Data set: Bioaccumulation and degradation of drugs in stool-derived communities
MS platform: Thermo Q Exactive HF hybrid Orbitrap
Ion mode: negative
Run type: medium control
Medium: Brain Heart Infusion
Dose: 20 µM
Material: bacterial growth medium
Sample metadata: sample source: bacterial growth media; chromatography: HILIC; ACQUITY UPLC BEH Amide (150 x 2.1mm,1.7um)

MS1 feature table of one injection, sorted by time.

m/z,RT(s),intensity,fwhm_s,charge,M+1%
409.147,149,8.8e5,1,-,-
245.096,149,5.1e5,3,1,11
177.040,149,4.6e5,2,-,-
401.157,149,4.0e5,2,-,-
201.957,149,3.9e5,2,-,-
88.039,149,3.6e5,2,-,-
236.093,149,3.4e5,2,-,-
117.928,149,3.0e5,3,-,-
170.045,149,2.0e5,5,-,-
657.326,149,2.0e5,3,1,43
131.045,149,2.0e5,1,-,-
409.246,149,1.9e5,4,-,-
105.018,149,1.8e5,2,-,-
224.067,149,1.8e5,3,-,-
141.066,149,1.8e5,2,-,-
425.160,149,1.7e5,2,-,-
444.246,149,1.7e5,2,-,-
358.198,149,1.4e5,2,-,-
235.926,149,1.3e5,3,-,-
393.188,149,1.6e6,2,1,17
221.093,149,1.2e6,3,1,16
297.070,149,5.9e5,2,-,-
396.033,149,4.1e5,1,-,-
284.162,149,3.2e5,3,1,15
333.130,149,3.0e5,3,-,-
488.273,149,2.4e5,1,-,-
260.104,149,1.8e5,3,-,-
298.177,149,1.6e5,2,-,-
379.136,149,1.5e5,2,-,-
71.013,149,1.4e6,5,-,-
143.034,149,1.3e6,5,-,-
129.936,149,7.5e5,2,-,-
99.925,149,6.0e5,3,-,-
131.034,149,5.0e5,6,-,-
226.065,149,3.9e5,5,-,-
252.099,149,3.1e5,2,-,-
266.088,149,3.0e5,2,-,-
174.926,149,2.7e5,2,-,-
261.979,149,1.6e5,3,-,-
269.112,150,6.3e5,5,-,-
132.923,150,1.6e6,5,-,-
326.125,150,2.2e5,4,-,-
133.923,150,2.1e5,4,-,-
146.921,150,1.3e5,4,-,-
267.060,151,8.1e5,2,-,-
690.880,151,4.1e5,3,-,-
337.100,151,2.9e5,3,-,-
523.253,151,2.7e5,2,-,-
289.081,151,2.6e5,3,-,-
622.893,151,2.4e5,3,-,-
281.112,151,2.0e5,3,-,-
403.034,151,1.8e5,2,-,-
357.068,151,1.6e5,3,-,-
289.042,151,1.3e5,2,-,-
248.054,151,1.5e6,2,1,10
724.874,151,1.4e6,3,1,16
316.041,151,1.2e6,2,-,-
792.861,151,8.5e5,3,1,19
758.867,151,5.3e5,3,-,-
184.058,151,5.2e5,2,-,-
860.849,151,5.1e5,3,1,20
335.048,151,5.1e5,2,-,-
384.029,151,4.3e5,2,-,-
102.956,151,2.9e5,4,-,-
452.017,151,2.8e5,2,-,-
894.843,151,2.1e5,3,-,-
84.990,151,1.9e5,3,-,-
725.375,151,1.8e5,2,2,124
520.004,151,1.7e5,2,-,-
212.115,151,1.7e5,3,-,-
62.240,151,1.5e5,3,-,-
405.087,151,1.5e5,3,-,-
62.241,151,1.5e5,3,-,-
826.855,152,4.0e5,3,-,-
228.049,152,2.0e5,3,-,-
160.061,152,1.0e6,5,-,-
323.084,152,6.2e5,3,-,-
105.018,152,3.7e5,2,-,-
391.071,152,2.6e5,2,-,-
215.997,152,1.9e5,3,-,-
112.648,152,1.5e5,4,-,-
287.068,152,1.3e5,3,-,-
116.920,153,1.1e6,3,-,-
101.933,153,7.9e5,5,-,-
467.973,153,6.1e5,3,-,-
299.122,153,5.9e5,3,-,-
145.923,153,5.7e5,3,-,-
113.925,153,4.9e5,3,-,-
98.938,153,3.6e5,3,-,-
603.948,153,3.4e5,3,-,-
285.107,153,3.2e5,5,-,-
671.936,153,2.7e5,2,-,-
142.928,153,2.4e5,4,-,-
156.077,153,2.3e5,4,-,-
297.070,153,2.2e5,3,-,-
117.918,153,2.2e5,5,-,-
495.190,153,2.0e5,3,-,-
326.134,153,1.9e5,3,-,-
360.128,153,1.4e5,3,-,-
331.998,153,1.5e6,3,1,9
399.985,153,1.0e6,3,-,-
173.926,153,8.4e5,3,-,-
473.208,153,7.1e5,3,-,-
535.960,153,4.4e5,3,-,-
475.181,153,4.2e5,3,-,-
201.981,153,4.1e5,2,-,-
223.083,153,3.5e5,4,-,-
489.236,153,1.5e5,3,-,-
342.131,153,1.3e5,2,-,-
227.077,154,1.0e6,3,-,-
225.088,154,4.1e5,2,-,-
316.188,154,3.7e5,3,-,-
551.010,154,2.8e5,2,-,-
209.066,154,2.6e5,2,-,-
521.186,154,1.7e5,2,-,-
125.024,154,1.7e5,2,-,-
270.146,154,1.6e5,3,-,-
124.007,154,1.4e6,2,-,-
219.081,154,1.3e6,3,-,-
299.098,154,1.3e6,2,-,-
347.047,154,8.8e5,2,-,-
381.188,154,7.7e5,2,-,-
256.044,154,4.2e5,2,-,-
399.144,154,4.0e5,2,-,-
272.162,154,3.6e5,3,-,-
370.162,154,3.4e5,4,-,-
338.134,154,3.3e5,2,-,-
483.022,154,3.0e5,2,-,-
95.013,154,2.8e5,4,-,-
287.034,154,1.9e5,2,-,-
350.110,154,1.8e5,2,-,-
411.199,154,1.1e6,2,-,-
284.162,154,1.1e6,3,-,-
77.024,154,1.0e6,2,-,-
77.026,154,9.6e5,2,-,-
129.032,154,9.2e5,2,-,-
356.146,154,7.9e5,3,-,-
170.045,154,7.9e5,2,-,-
602.284,154,7.5e5,3,1,60
132.029,154,6.5e5,2,-,-
499.205,154,6.3e5,3,1,19
127.628,154,6.0e5,2,-,-
128.442,154,6.0e5,2,-,-
358.199,154,4.9e5,3,-,-
171.040,154,3.8e5,3,-,-
202.108,154,3.7e5,4,-,-
305.018,154,3.6e5,3,-,-
421.183,154,3.3e5,2,-,-
382.136,154,3.1e5,1,-,-
167.020,154,2.9e5,2,-,-
443.178,154,2.9e5,5,-,-
626.316,154,2.8e5,1,-,-
249.091,155,1.4e6,2,-,-
346.162,155,1.4e6,2,-,-
188.056,155,1.4e6,2,-,-
332.183,155,9.8e5,3,-,-
216.051,155,9.5e5,1,-,-
144.029,155,9.2e5,2,-,-
278.981,155,9.2e5,1,-,-
173.056,155,9.0e5,3,-,-
344.183,155,8.1e5,3,-,-
217.029,155,7.8e5,2,-,-
201.051,155,6.9e5,2,-,-
371.266,155,5.6e5,2,-,-
218.067,155,5.1e5,1,-,-
242.078,155,5.1e5,3,-,-
204.051,155,4.9e5,6,-,-
176.056,155,4.8e5,1,-,-
262.093,155,4.6e5,3,-,-
416.132,155,4.3e5,2,-,-
126.019,155,3.9e5,3,-,-
369.215,155,3.8e5,2,-,-
117.928,155,3.4e5,3,-,-
569.258,155,3.4e5,2,-,-
341.183,155,3.2e5,5,-,-
393.188,155,2.8e5,4,-,-
355.199,155,2.8e5,1,-,-
400.220,155,2.2e5,5,-,-
352.149,155,1.4e5,4,-,-
328.115,155,1.3e6,2,-,-
440.252,155,1.0e6,2,1,19
115.003,155,1.0e6,2,-,-
131.034,155,9.1e5,4,-,-
293.115,155,9.0e5,2,-,-
354.131,155,7.8e5,2,-,-
205.035,155,7.4e5,2,-,-
279.099,155,6.9e5,2,-,-
114.055,155,4.7e5,4,-,-
264.110,155,3.8e5,3,-,-
682.379,156,1.4e6,2,-,-
177.040,156,1.2e6,7,-,-
85.028,156,1.2e6,2,-,-
186.040,156,1.0e6,2,-,-
129.019,156,9.7e5,2,-,-
191.763,156,9.4e5,1,-,-
583.310,156,7.8e5,3,1,37
259.007,156,3.5e5,2,-,-
213.001,156,2.9e5,2,-,-
317.099,156,1.6e5,2,-,-
666.347,156,1.2e6,2,1,30
301.152,156,1.0e6,3,-,-
205.065,156,9.5e5,2,-,-
470.190,156,5.4e5,2,-,-
275.089,156,3.8e5,2,-,-
405.029,156,3.6e5,1,-,-
132.066,156,3.4e5,2,-,-
640.332,157,1.1e6,2,1,34
353.157,157,7.5e5,2,-,-
228.062,157,5.9e5,2,-,-
774.333,157,5.9e5,2,-,-
435.200,157,5.3e5,2,-,-
704.309,157,5.2e5,3,1,37
292.130,157,4.8e5,3,-,-
343.198,157,2.5e5,5,-,-
469.206,157,2.1e5,2,-,-
302.561,157,2.0e5,3,-,-
146.938,157,1.4e5,4,-,-
447.192,157,1.3e6,3,-,-
302.172,157,1.2e6,2,-,-
576.235,157,7.7e5,2,1,27
286.104,157,4.5e5,2,-,-
349.162,157,3.7e5,9,-,-
159.040,157,3.7e5,2,-,-
129.102,157,3.6e5,2,-,-
335.146,157,3.4e5,2,-,-
399.272,157,2.4e5,4,-,-
385.257,157,2.3e5,2,-,-
174.090,157,1.5e5,2,-,-
431.142,157,9.9e5,2,-,-
185.056,157,7.5e5,2,-,-
351.105,157,6.5e5,2,-,-
329.060,157,5.3e5,2,-,-
104.034,157,4.9e5,2,-,-
407.167,157,3.5e5,2,-,-
153.066,157,2.8e5,3,-,-
64.782,157,2.6e5,3,-,-
327.118,157,2.5e5,3,-,-
60.765,157,1.9e5,2,-,-
312.120,157,1.7e5,3,-,-
475.205,158,7.0e5,2,-,-
261.073,158,4.8e5,2,-,-
64.783,158,2.9e5,3,-,-
274.130,158,1.9e5,3,-,-
371.194,158,1.8e5,4,-,-
376.136,158,1.7e5,2,-,-
359.055,158,1.6e5,2,-,-
275.071,158,7.3e5,2,-,-
433.194,158,4.6e5,2,-,-
250.094,158,3.2e5,5,-,-
277.123,158,3.1e5,3,-,-
373.123,158,2.9e5,2,-,-
401.204,158,2.8e5,7,-,-
406.183,158,2.6e5,5,-,-
129.936,158,1.8e5,3,-,-
327.167,158,1.7e5,3,-,-
301.130,158,1.7e5,2,-,-
350.138,158,1.5e5,2,-,-
289.937,158,1.5e5,2,-,-
355.199,159,6.8e5,3,-,-
435.246,159,5.8e5,2,-,-
331.113,159,5.4e5,3,-,-
854.429,159,4.3e5,2,1,53
242.126,159,4.1e5,2,-,-
576.271,159,3.8e5,2,-,-
413.223,159,2.8e5,5,-,-
364.199,159,2.3e5,2,-,-
474.221,159,2.1e5,2,-,-
395.131,159,7.8e5,2,-,-
88.039,159,5.9e5,2,-,-
353.049,159,3.6e5,2,-,-
439.194,159,3.1e5,2,-,-
372.139,159,2.2e5,5,-,-
278.115,159,2.0e5,2,-,-
235.076,159,1.6e6,2,-,-
436.157,159,9.8e5,2,-,-
315.093,159,9.4e5,2,-,-
171.040,159,3.8e5,2,-,-
202.072,159,2.4e5,2,-,-
276.073,159,2.0e5,2,-,-
365.156,159,1.8e5,2,-,-
278.981,160,1.4e6,2,-,-
156.066,160,1.3e6,2,-,-
438.210,160,1.2e6,2,-,-
281.114,160,1.0e6,2,1,19
387.061,160,8.1e5,3,-,-
130.061,160,7.5e5,3,-,-
354.141,160,7.5e5,2,-,-
131.034,160,7.2e5,3,-,-
332.183,160,6.8e5,2,-,-
424.032,160,6.2e5,2,-,-
383.167,160,5.7e5,2,-,-
443.215,160,4.7e5,3,-,-
191.763,160,4.7e5,3,-,-
175.024,160,4.7e5,3,-,-
144.029,160,4.0e5,3,-,-
333.016,160,4.0e5,2,-,-
357.251,160,4.0e5,3,-,-
163.024,160,3.8e5,4,-,-
431.215,160,3.7e5,3,-,-
89.779,160,3.6e5,2,-,-
89.781,160,3.1e5,2,-,-
207.051,160,2.9e5,5,-,-
526.252,160,2.9e5,2,-,-
221.066,160,2.3e5,3,-,-
117.928,160,2.2e5,3,-,-
218.067,160,1.9e5,3,-,-
87.008,160,1.6e6,4,-,-
278.124,160,1.4e6,3,-,-
424.194,160,1.4e6,3,1,20
227.103,160,1.3e6,3,1,20
410.131,160,1.3e6,2,-,-
348.123,160,1.3e6,2,1,17
316.115,160,1.2e6,2,-,-
229.046,160,1.1e6,2,-,-
330.077,160,1.0e6,2,-,-
262.087,160,9.8e5,2,-,-
626.298,160,8.7e5,2,1,41
196.072,160,8.4e5,2,-,-
522.231,160,7.8e5,2,-,-
329.183,160,7.6e5,3,-,-
265.094,160,7.5e5,2,-,-
458.189,160,7.0e5,2,-,-
498.232,160,6.5e5,3,-,-
454.205,160,6.3e5,2,-,-
284.045,160,6.2e5,2,-,-
338.136,160,5.6e5,2,-,-
417.199,160,4.8e5,3,-,-
371.266,160,4.6e5,5,-,-
131.045,160,4.6e5,2,-,-
314.100,160,4.5e5,2,-,-
283.152,160,4.5e5,2,-,-
375.189,160,4.4e5,6,-,-
347.166,160,4.2e5,6,-,-
410.179,160,4.0e5,2,-,-
440.081,160,4.0e5,1,-,-
272.089,160,3.9e5,2,-,-
219.051,160,3.5e5,2,-,-
317.098,160,3.3e5,3,-,-
486.257,160,3.3e5,2,-,-
243.018,160,3.3e5,3,-,-
529.264,160,3.1e5,3,-,-
310.097,160,3.1e5,5,-,-
245.078,160,3.0e5,6,-,-
445.231,160,2.9e5,3,-,-
472.242,160,2.9e5,3,-,-
429.162,160,2.8e5,5,-,-
473.225,160,2.6e5,5,-,-
218.103,160,2.6e5,3,-,-
343.126,160,2.5e5,5,-,-
261.978,160,2.5e5,2,-,-
269.051,160,2.5e5,2,-,-
357.104,160,2.4e5,3,-,-
247.043,160,2.4e5,2,-,-
223.028,160,2.2e5,2,-,-
503.200,160,2.1e5,5,-,-
225.007,160,1.9e5,3,-,-
142.050,160,1.6e5,15,-,-
504.148,161,1.2e6,2,-,-
279.099,161,1.2e6,3,-,-
525.231,161,1.0e6,2,-,-
560.239,161,9.4e5,2,-,-
470.152,161,8.3e5,3,-,-
209.066,161,8.0e5,4,-,-
155.046,161,7.8e5,2,-,-
284.136,161,6.5e5,2,-,-
130.050,161,6.3e5,4,-,-
446.142,161,5.9e5,2,-,-
298.070,161,5.8e5,2,-,-
399.189,161,5.1e5,2,-,-
484.215,161,4.1e5,2,-,-
275.089,161,3.7e5,3,-,-
573.268,161,3.0e5,4,-,-
272.078,161,3.0e5,2,-,-
326.125,161,3.0e5,2,-,-
232.932,161,2.8e5,6,-,-
246.111,161,2.7e5,3,-,-
385.173,161,2.6e5,3,-,-
200.056,161,2.5e5,9,-,-
335.110,161,2.5e5,2,-,-
354.105,161,2.2e5,3,-,-
261.088,161,2.1e5,3,-,-
263.071,161,1.6e6,2,-,-
315.168,161,1.2e6,6,1,14
435.189,161,1.1e6,3,1,32
544.262,161,9.7e5,2,-,-
191.055,161,7.8e5,3,-,-
358.125,161,5.5e5,5,-,-
187.941,161,5.2e5,6,-,-
289.141,161,3.8e5,4,-,-
744.341,161,3.6e5,2,-,-
574.273,161,3.2e5,2,-,-
317.045,161,2.5e5,4,-,-
351.087,161,2.3e5,4,-,-
234.062,161,2.0e5,4,-,-
124.040,161,1.9e5,11,-,-
398.204,161,1.8e5,6,-,-
421.183,162,1.4e6,3,1,23
292.140,162,3.6e5,6,-,-
495.258,162,3.4e5,2,-,-
202.997,162,2.9e5,4,-,-
